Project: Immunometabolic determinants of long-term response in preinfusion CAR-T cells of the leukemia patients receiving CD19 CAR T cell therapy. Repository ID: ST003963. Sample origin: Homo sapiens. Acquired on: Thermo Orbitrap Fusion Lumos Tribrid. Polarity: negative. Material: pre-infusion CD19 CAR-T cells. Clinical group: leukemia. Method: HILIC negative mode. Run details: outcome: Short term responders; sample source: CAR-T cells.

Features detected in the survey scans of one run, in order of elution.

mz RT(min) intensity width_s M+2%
157.124 0.05 6.1e4 7 -
299.958 0.05 5.5e4 33 -
243.917 0.05 5.5e4 10 -
199.171 0.05 4.7e4 6 -
97.004 0.05 4.1e4 11 -
110.036 0.05 3.9e4 33 -
222.884 0.05 3.8e4 7 -
151.903 0.05 3.3e4 7 -
154.026 0.05 3.1e4 6 -
300.979 0.05 2.8e4 4 -
98.025 0.06 1.9e5 34 -
111.009 0.06 1.7e5 43 -
202.103 0.06 1.7e5 3 -
316.890 0.06 1.3e5 18 -
76.970 0.06 1.1e5 53 -
220.887 0.06 9.5e4 11 -
314.928 0.06 7.1e4 10 -
237.916 0.06 6.9e4 20 -
284.863 0.06 4.4e4 16 -
142.051 0.06 4.1e4 19 -
155.035 0.06 4.1e4 6 -
185.890 0.06 3.8e4 7 -
149.061 0.06 3.7e4 20 -
315.894 0.06 3.6e4 24 -
180.030 0.06 3.2e4 6 -
127.077 0.06 3.2e4 39 -
112.004 0.07 1.5e5 28 -
258.958 0.07 5.1e4 34 -
293.891 0.07 4.6e4 25 -
127.999 0.07 3.5e4 20 -
201.114 0.07 2.9e4 34 -
154.051 0.07 2.8e4 5 -
316.982 0.08 6.9e4 26 -
334.938 0.08 5.7e4 26 -
197.061 0.08 5.6e4 2 -
169.834 0.08 4.1e4 12 -
163.040 0.08 3.7e4 9 -
101.007 0.08 3.6e4 12 -
169.051 0.08 3.1e4 18 -
89.024 0.09 3.3e5 4 -
139.015 0.09 9.6e4 77 -
280.997 0.09 8.5e4 15 -
151.040 0.09 5.4e4 45 -
146.025 0.09 4.6e4 34 -
125.061 0.09 3.1e4 43 -
141.031 0.10 1.1e5 35 -
87.020 0.10 1.0e5 19 -
118.030 0.10 6.8e4 5 -
336.899 0.10 4.3e4 21 -
71.014 0.10 4.0e4 21 -
198.991 0.10 3.1e4 34 -
142.020 0.10 2.8e4 8 -
95.025 0.11 3.3e5 7 -
127.015 0.11 2.1e5 36 -
124.004 0.11 1.5e5 20 -
149.024 0.11 1.2e5 34 -
126.905 0.11 8.5e4 60 -
311.975 0.11 8.1e4 11 -
166.051 0.11 7.8e4 21 -
127.004 0.11 6.8e4 6 -
125.024 0.11 5.8e4 10 -
156.030 0.11 5.6e4 25 -
97.029 0.11 5.2e4 36 -
111.045 0.11 4.9e4 37 -
125.036 0.11 4.6e4 26 -
142.015 0.11 4.4e4 22 -
169.026 0.11 4.1e4 22 -
153.019 0.11 3.4e4 26 -
278.987 0.11 3.0e4 7 -
132.868 0.13 3.1e5 7 -
134.865 0.13 2.0e5 7 -
292.891 0.13 1.9e5 44 -
257.961 0.13 9.8e4 34 -
136.863 0.13 8.3e4 3 -
202.109 0.13 8.0e4 7 -
113.994 0.13 7.1e4 7 -
155.874 0.13 5.9e4 5 -
117.932 0.13 4.2e4 7 -
140.994 0.13 3.9e4 11 -
103.015 0.13 2.3e5 10 -
122.033 0.13 1.3e5 35 -
310.902 0.13 1.2e5 29 -
202.050 0.13 1.1e5 11 -
221.031 0.13 9.9e4 35 -
112.981 0.13 5.6e4 22 -
185.057 0.13 3.2e4 12 -
135.045 0.14 1.8e5 22 -
153.031 0.14 6.0e4 72 -
92.928 0.14 3.3e4 32 -
179.038 0.15 3.2e5 53 -
202.473 0.15 1.4e5 3 -
292.946 0.15 1.2e5 45 -
265.947 0.15 9.7e4 51 -
115.015 0.15 9.1e4 31 -
202.115 0.15 5.3e4 9 -
141.056 0.15 5.1e4 37 -
139.040 0.15 4.6e4 28 -
96.020 0.15 4.2e4 10 -
156.005 0.15 4.0e4 47 -
153.056 0.15 3.7e4 24 -
236.971 0.15 3.7e4 14 -
294.888 0.15 3.5e4 23 -
243.006 0.15 3.4e4 11 -
305.987 0.15 3.2e4 45 -
100.040 0.15 2.8e4 14 -
83.025 0.16 1.8e5 35 -
123.009 0.16 8.0e4 19 -
123.020 0.16 7.2e4 41 -
127.004 0.16 5.6e4 4 -
162.042 0.16 4.8e4 33 -
170.046 0.16 3.7e4 26 -
101.036 0.16 2.8e4 13 -
99.009 0.17 2.6e5 34 -
113.024 0.17 1.8e5 37 -
102.010 0.17 1.5e5 39 -
117.056 0.17 1.2e5 49 -
110.000 0.17 1.1e5 13 -
122.025 0.17 1.1e5 54 -
125.929 0.17 8.8e4 46 -
234.976 0.17 7.7e4 22 -
116.924 0.17 7.4e4 15 -
109.041 0.17 5.2e4 51 -
105.038 0.17 4.8e4 18 -
409.108 0.17 4.7e4 3 -
254.961 0.17 4.7e4 14 -
297.959 0.17 4.6e4 21 -
130.957 0.17 4.6e4 45 -
102.028 0.17 4.1e4 19 -
269.916 0.17 4.0e4 42 -
74.025 0.17 3.7e4 32 -
227.128 0.17 3.5e4 28 -
157.062 0.17 3.5e4 22 -
109.030 0.17 3.5e4 18 -
94.030 0.17 3.5e4 28 -
83.050 0.17 3.4e4 34 -
317.890 0.17 3.1e4 11 -
147.012 0.17 3.0e4 42 -
293.945 0.17 2.9e4 7 -
111.020 0.18 2.6e5 44 -
233.924 0.18 1.5e5 47 -
234.921 0.18 1.2e5 44 -
113.994 0.18 9.3e4 4 -
208.934 0.18 6.9e4 21 -
202.039 0.18 6.6e4 9 -
178.984 0.18 5.2e4 23 -
143.046 0.18 4.8e4 54 -
144.045 0.18 4.4e4 53 -
94.995 0.18 4.3e4 36 -
144.030 0.18 4.3e4 28 -
258.921 0.18 4.3e4 23 -
157.026 0.18 4.1e4 45 -
276.931 0.18 4.0e4 23 -
187.061 0.18 3.9e4 33 -
235.954 0.18 3.9e4 5 -
183.041 0.18 3.7e4 25 -
300.968 0.18 3.4e4 13 -
196.903 0.18 3.3e4 7 -
239.059 0.18 3.0e4 13 -
197.994 0.19 4.3e4 34 -
131.071 0.20 6.2e4 55 -
116.043 0.20 4.2e4 29 -
112.989 0.21 1.6e5 7 -
202.106 0.21 1.1e5 12 -
202.045 0.21 8.7e4 6 -
120.020 0.21 4.9e4 32 -
98.976 0.21 4.2e4 35 -
121.014 0.21 3.4e4 48 -
127.004 0.23 4.4e4 4 -
150.101 0.23 3.8e4 25 -
202.055 0.24 1.6e5 8 -
136.942 0.24 6.7e4 48 -
178.291 0.24 5.8e4 5 -
88.004 0.24 2.7e5 38 -
173.004 0.24 5.0e4 46 -
121.944 0.24 4.1e4 44 -
138.938 0.24 3.3e4 47 -
201.682 0.25 8.4e4 3 -
120.057 0.25 7.4e4 36 -
177.903 0.25 5.6e4 45 -
248.979 0.25 5.6e4 5 -
145.087 0.25 4.0e4 52 -
138.988 0.25 3.8e4 45 -
248.988 0.25 3.6e4 5 -
85.007 0.25 3.3e4 7 -
119.947 0.26 1.0e5 45 -
198.955 0.27 5.0e4 34 -
92.975 0.28 2.9e5 33 -
156.001 0.28 6.5e4 53 -
202.096 0.29 1.9e5 13 -
127.003 0.29 5.3e4 2 -
195.876 0.29 3.1e4 29 -
113.994 0.30 7.6e4 4 -
116.925 0.30 7.0e4 9 -
112.991 0.31 6.6e4 6 -
153.869 0.31 5.4e4 52 -
272.883 0.31 4.1e4 5 -
135.939 0.31 3.7e4 25 -
196.903 0.31 3.3e4 15 -
263.940 0.32 3.3e5 52 -
139.938 0.32 2.9e5 34 -
263.950 0.32 2.5e5 52 -
202.475 0.32 1.2e5 5 -
323.961 0.32 6.0e4 51 -
220.147 0.32 3.7e4 28 -
197.808 0.32 3.5e4 6 -
155.035 0.32 3.0e4 40 -
163.040 0.32 2.9e4 17 -
199.036 0.33 4.2e4 38 -
94.981 0.36 3.3e5 10 -
202.061 0.36 2.5e5 6 -
202.046 0.36 8.4e4 7 -
168.999 0.36 4.5e4 25 -
130.059 0.36 3.4e4 34 -
235.954 0.36 3.0e4 5 -
137.027 0.36 2.8e4 52 -
148.907 0.36 2.8e4 4 -
271.227 0.37 3.4e4 27 -
182.046 0.37 3.1e4 16 -
184.938 0.38 2.3e5 46 -
187.861 0.38 3.6e4 41 -
235.121 0.38 3.2e4 23 -
147.030 0.38 3.1e4 47 -
162.020 0.38 2.8e4 30 -
202.058 0.39 1.8e5 10 -
143.991 0.39 8.7e4 46 -
156.999 0.39 5.0e4 52 -
115.949 0.39 3.0e4 6 -
158.946 0.39 9.6e4 18 -
164.951 0.39 3.7e4 38 -
135.950 0.40 6.8e4 5 -
94.972 0.41 1.1e5 54 -
116.925 0.41 5.9e4 17 -
312.172 0.41 2.9e4 4 -
275.036 0.42 3.9e4 51 -
315.833 0.42 3.2e4 28 -
309.171 0.43 2.9e4 14 -
112.981 0.44 4.6e4 4 -
112.981 0.47 5.3e4 9 -
127.004 0.49 3.3e4 3 -
97.931 0.49 2.9e4 26 -
287.979 0.50 1.1e5 37 -
113.994 0.50 7.3e4 3 -
116.924 0.50 5.7e4 15 -
116.972 0.50 3.8e4 34 -
135.941 0.52 3.0e4 9 -
127.004 0.53 3.5e4 15 -
94.981 0.54 3.1e5 15 -
268.942 0.54 5.0e4 43 -
112.982 0.54 4.7e4 5 -
272.883 0.54 3.4e4 9 -
248.988 0.54 2.8e4 9 -
158.942 0.55 4.7e4 6 -
202.058 0.56 1.4e5 5 -
103.015 0.56 8.4e4 24 -
80.974 0.56 4.4e4 45 -
213.880 0.58 8.5e4 43 -
113.994 0.58 7.7e4 6 -
135.948 0.58 6.7e4 5 -
158.947 0.58 6.6e4 33 -
288.018 0.58 5.0e4 21 -
85.007 0.58 4.9e4 4 -
241.144 0.58 2.9e4 26 -
215.959 0.61 2.8e4 23 -
113.990 0.62 1.6e5 4 -
158.931 0.62 4.3e4 15 -
280.952 0.63 3.1e5 6 -
202.057 0.63 2.8e5 5 -
232.975 0.63 1.1e5 40 -
74.736 0.63 7.0e4 2 -
89.814 0.63 6.7e4 8 -
79.957 0.63 6.0e4 2 -
74.737 0.63 5.5e4 3 -
264.940 0.63 5.4e4 47 -
116.010 0.63 4.6e4 30 -
215.877 0.63 4.3e4 35 -
155.866 0.63 3.7e4 48 -
129.990 0.63 3.3e4 37 -
154.051 0.63 3.0e4 9 -
196.049 0.63 2.9e4 11 -
105.961 0.64 3.2e5 3 -
136.948 0.64 1.8e5 58 -
201.682 0.64 1.0e5 8 -
244.976 0.64 6.6e4 41 -
195.906 0.64 5.3e4 9 -
372.972 0.64 4.6e4 46 -
203.973 0.64 4.0e4 52 -
133.002 0.64 3.9e4 7 -
124.984 0.64 2.9e4 27 -
100.946 0.65 1.8e5 4 -
186.934 0.65 9.4e4 45 -
202.809 0.65 8.7e4 6 -
86.000 0.65 5.8e4 40 -
109.942 0.66 2.9e5 48 -
210.999 0.66 7.2e4 40 -
202.036 0.67 7.9e4 9 -
97.041 0.67 4.1e4 53 -
237.865 0.67 3.3e4 8 -
136.040 0.68 3.9e4 24 -
138.941 0.69 1.1e5 49 -
202.119 0.69 4.4e4 12 -
249.023 0.71 1.4e5 2 -
293.891 0.71 2.8e4 7 -
138.944 0.72 6.9e4 47 -
193.880 0.72 4.4e4 42 -
136.863 0.72 2.8e4 18 -
202.013 0.73 3.6e4 3 -
158.949 0.74 2.8e4 3 -
139.938 0.75 3.0e5 13 -
115.004 0.75 2.2e5 8 -
113.994 0.75 8.6e4 17 -
162.956 0.75 8.2e4 44 -
224.057 0.75 7.2e4 3 -
298.923 0.75 4.5e4 6 -
288.018 0.75 4.4e4 10 -
116.010 0.75 4.4e4 4 -
195.876 0.75 3.4e4 5 -
202.476 0.76 7.1e4 7 -
432.954 0.76 4.8e4 52 -
299.957 0.76 3.1e4 9 -
271.227 0.76 3.1e4 8 -
201.685 0.77 1.7e5 3 -
89.814 0.77 4.6e4 8 -
321.210 0.78 8.3e4 3 -
201.114 0.78 2.9e4 14 -
194.989 0.78 3.9e4 10 -
116.934 0.79 2.8e5 3 -
279.163 0.79 1.8e5 3 -
323.190 0.79 8.1e4 3 -
337.205 0.79 7.8e4 2 -
465.304 0.80 3.3e5 3 -
309.174 0.80 1.6e5 3 -
168.989 0.80 1.5e5 3 -
212.979 0.80 8.8e4 3 -
202.045 0.82 6.6e4 5 -
195.139 0.82 2.9e4 9 -
671.269 0.83 1.3e5 5 38
227.973 0.83 1.3e5 260 -
698.288 0.83 1.3e5 6 -
255.822 0.83 1.0e5 9 -
287.975 0.83 8.5e4 52 -
717.276 0.83 6.7e4 3 -
290.997 0.83 4.3e4 51 -
288.976 0.83 3.5e4 46 -
232.979 0.83 3.4e4 5 -
485.069 0.84 1.9e5 4 -
400.122 0.84 1.7e5 5 -
426.968 0.84 1.6e5 3 -
257.819 0.84 9.7e4 8 -
353.200 0.84 6.2e4 8 -
202.112 0.84 5.3e4 4 -
259.816 0.84 4.3e4 7 -
459.328 0.84 3.5e4 3 -
169.834 0.84 3.2e4 4 -
222.077 0.84 3.1e4 7 -
485.283 0.84 2.9e4 3 -
202.051 0.85 1.1e5 9 -
112.991 0.85 8.0e4 4 -
251.148 0.85 4.9e4 5 -
268.963 0.85 4.3e4 52 -
202.135 0.85 3.8e4 4 -
74.025 0.85 3.0e4 6 -
197.808 0.86 6.8e4 7 -
202.038 0.86 6.7e4 4 -
195.811 0.86 5.8e4 7 -
224.057 0.86 4.3e4 7 -
233.155 0.87 3.2e5 3 -
405.265 0.87 1.7e5 3 -
225.007 0.87 6.4e4 4 -
583.187 0.87 6.3e4 2 -
311.975 0.87 6.3e4 3 -
637.175 0.87 5.9e4 4 -
443.247 0.87 4.6e4 3 -
159.103 0.87 3.4e4 44 -
227.165 0.87 3.3e4 14 -
241.144 0.87 3.1e4 15 -
250.145 0.87 3.2e5 7 -
101.024 0.87 3.2e5 6 -
165.041 0.87 3.1e5 4 -
91.022 0.87 2.3e5 3 -
341.966 0.87 1.3e5 7 -
215.015 0.87 1.2e5 51 -
245.984 0.87 1.0e5 125 -
267.090 0.87 9.2e4 53 -
228.980 0.87 8.0e4 45 -
93.001 0.87 7.8e4 3 -
213.149 0.87 7.2e4 55 -
655.423 0.87 6.3e4 3 -
149.010 0.87 6.3e4 3 -
191.108 0.87 5.2e4 53 -
217.012 0.87 5.0e4 9 -
447.065 0.87 4.3e4 3 -
653.170 0.87 4.1e4 3 -
255.197 0.87 3.2e4 48 -
187.134 0.87 2.9e4 35 -
166.041 0.87 2.8e4 4 -
297.047 0.88 1.9e5 3 -
369.051 0.88 1.5e5 2 -
373.045 0.88 9.6e4 3 -
329.047 0.88 5.5e4 3 -
352.213 0.88 4.3e4 5 -
